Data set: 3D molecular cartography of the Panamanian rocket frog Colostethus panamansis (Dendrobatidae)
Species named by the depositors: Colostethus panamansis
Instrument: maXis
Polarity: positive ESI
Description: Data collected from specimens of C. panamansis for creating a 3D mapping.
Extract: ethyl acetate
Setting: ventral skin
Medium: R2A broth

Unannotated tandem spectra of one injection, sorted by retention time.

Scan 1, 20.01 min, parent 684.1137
mz,intensity
177.111,999
133.087,950
166.089,890
221.138,878
188.104,833
210.116,756
377.213,468
144.078,462
289.158,429
333.185,393
681.263,374
338.108,364
117.090,344
232.124,337
437.232,310
485.346,309
337.102,308
366.139,297
421.240,286
341.337,279
189.105,248
378.217,237
641.740,233
463.249,227
175.139,218
626.726,207
427.302,206
276.156,202

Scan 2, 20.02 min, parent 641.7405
mz,intensity
641.735,999
188.103,209
177.111,204
133.089,158
311.288,139
117.093,122
378.220,119
421.231,93
265.169,83
254.137,82
314.240,82
197.076,74
233.176,73
333.187,69
411.259,67
501.328,67
497.255,66
585.410,65
222.136,64
377.219,64
441.323,62
639.526,62
627.052,60
210.123,59
232.131,59
333.406,58
291.155,58

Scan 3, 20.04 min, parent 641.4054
mz,intensity
641.402,999
177.117,142
298.169,116
585.411,106
377.213,105
283.183,103
311.293,99
133.085,90
188.109,85
144.076,81
337.111,70
627.484,63
365.136,61
639.364,61
210.118,55
123.044,49
638.425,49
639.456,49
221.144,48
333.192,47
475.278,46
586.406,44
137.051,43
419.218,43
435.318,42
244.159,42
622.368,41
485.340,41

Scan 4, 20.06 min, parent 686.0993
mz,intensity
686.098,999
177.111,213
166.090,146
188.102,127
144.079,122
254.143,108
133.085,108
421.238,63
377.213,63
657.364,58
358.269,53
232.128,53
117.090,49
333.191,49
327.205,45
211.090,40
378.219,38
481.268,38
283.174,37

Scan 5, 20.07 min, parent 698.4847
mz,intensity
698.485,999
173.154,140
585.420,131
177.112,112
221.137,100
226.949,91
117.093,87
188.100,86
144.073,77
656.405,62
210.112,62
696.481,60
133.086,58
465.254,50
311.302,48
655.676,47
216.924,43
301.213,43
185.133,39
276.152,39
166.096,37
656.078,37
312.294,36
215.156,36
366.135,34
603.424,34
329.226,33
693.436,33

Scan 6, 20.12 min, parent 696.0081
mz,intensity
226.952,999
671.088,730
173.155,694
144.077,651
670.758,649
671.425,593
671.758,426
115.113,421
377.217,396
166.089,369
177.112,364
188.103,356
221.136,340
214.154,314
231.193,299
333.184,284
210.115,270
133.088,246
421.247,244
233.172,231
232.130,224
696.016,220
283.169,205
347.279,202
693.477,202
694.447,196
115.075,194
422.881,192

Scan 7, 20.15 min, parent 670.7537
mz,intensity
670.751,999
210.116,134
133.087,112
421.245,106
188.102,103
177.110,65
216.921,63
333.184,63
657.378,62
377.214,61
166.093,58
283.175,51
329.167,44
419.229,42
221.135,40
353.195,39
441.320,36
668.475,35
667.494,32
254.144,31
530.385,31
471.327,30

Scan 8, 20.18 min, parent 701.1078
mz,intensity
698.990,999
698.487,858
699.493,416
226.951,88
701.110,77
362.927,27

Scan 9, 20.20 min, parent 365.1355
mz,intensity
365.136,999
158.966,270
226.949,98
305.147,36
363.179,33
305.222,32
261.095,31

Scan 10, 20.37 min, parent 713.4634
mz,intensity
177.112,999
133.085,762
188.103,608
166.089,559
210.119,492
221.139,469
232.127,359
421.244,359
377.217,339
587.564,313
144.079,300
254.144,300
283.175,300
226.951,233
265.171,225
175.095,211
243.118,209
251.034,208
331.168,198
711.493,195
333.186,185
310.163,178
358.265,177
499.345,173
413.290,170
276.156,165
701.391,154
427.306,152

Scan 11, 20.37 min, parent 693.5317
mz,intensity
173.154,999
226.951,410
231.195,351
115.113,311
214.155,146
429.277,139
233.173,120
117.092,99
671.426,91
216.923,81
671.087,81
289.234,80
174.157,73
659.464,70
601.428,59
503.350,59
311.219,58
347.281,58
371.246,58
185.135,55
691.429,52
691.471,51
362.924,50
369.267,50
679.471,47
424.337,46
427.302,46
133.085,45

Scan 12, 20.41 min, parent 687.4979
mz,intensity
173.152,999
685.760,739
685.426,710
115.112,432
117.093,302
371.242,266
231.192,212
429.273,192
233.173,161
140.069,155
684.522,155
210.115,153
427.304,147
684.966,146
115.075,143
345.244,141
251.178,130
503.352,120
313.201,117
311.290,116
329.225,115
133.087,107
232.892,99
289.234,99
515.346,98
175.130,96
307.073,96
216.929,94
